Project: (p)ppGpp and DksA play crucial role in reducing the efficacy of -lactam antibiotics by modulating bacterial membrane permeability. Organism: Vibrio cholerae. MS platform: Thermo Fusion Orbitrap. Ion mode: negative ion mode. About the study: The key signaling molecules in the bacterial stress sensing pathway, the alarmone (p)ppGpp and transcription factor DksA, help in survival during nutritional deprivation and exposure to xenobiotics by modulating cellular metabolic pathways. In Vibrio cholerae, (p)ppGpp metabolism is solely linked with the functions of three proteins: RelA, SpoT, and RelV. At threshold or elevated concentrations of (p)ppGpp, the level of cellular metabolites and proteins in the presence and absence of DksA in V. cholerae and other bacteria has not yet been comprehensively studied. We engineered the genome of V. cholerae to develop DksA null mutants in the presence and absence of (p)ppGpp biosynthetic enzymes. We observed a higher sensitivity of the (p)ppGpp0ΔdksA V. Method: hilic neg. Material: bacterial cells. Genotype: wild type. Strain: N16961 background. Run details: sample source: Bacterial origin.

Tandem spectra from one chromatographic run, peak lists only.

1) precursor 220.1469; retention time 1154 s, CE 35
59.0135   143
109.9740   149
148.0528   260
164.8875   187
166.9829   322
168.0519   151
205.1232   371
220.1467   1000

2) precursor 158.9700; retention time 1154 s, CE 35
53.9786   17
54.0661   17
59.0135   1000
60.0168   31
61.0176   75

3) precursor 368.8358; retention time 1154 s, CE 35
51.0429   549
59.0134   1000
89.0656   528
132.9459   798
139.1782   506
155.9117   666
231.1209   646
265.0069   608

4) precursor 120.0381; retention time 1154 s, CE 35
59.0135   1000
60.0168   135

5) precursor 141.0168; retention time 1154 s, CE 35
55.9460   12
59.0135   1000
65.3712   11
65.7802   11
96.8520   11
97.7367   10
117.3688   10

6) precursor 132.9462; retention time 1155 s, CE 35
59.0135   1000
59.9697   193
67.0153   219
72.9792   168
84.0957   174
88.9956   169
100.9603   206
111.0350   181

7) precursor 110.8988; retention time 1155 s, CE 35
55.2664   663
57.5735   758
58.9188   841
62.1097   936
64.3611   731
68.3459   1000
69.4411   697
74.2109   671
86.2772   746
103.4412   767
107.7965   733

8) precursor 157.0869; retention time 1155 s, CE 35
59.0135   1000

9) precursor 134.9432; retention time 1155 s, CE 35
59.0134   1000
59.0680   345
98.9093   349
99.9253   558

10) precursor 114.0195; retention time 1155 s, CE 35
69.4165   928
101.5787   877
102.0920   1000

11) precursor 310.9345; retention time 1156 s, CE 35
59.0134   697
63.9076   310
105.1157   273
133.9968   314
149.9833   295
181.9992   266
183.0114   1000
240.8143   276

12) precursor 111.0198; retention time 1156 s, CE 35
52.9362   880
61.4086   860
73.1744   935
96.2621   1000
111.0197   959
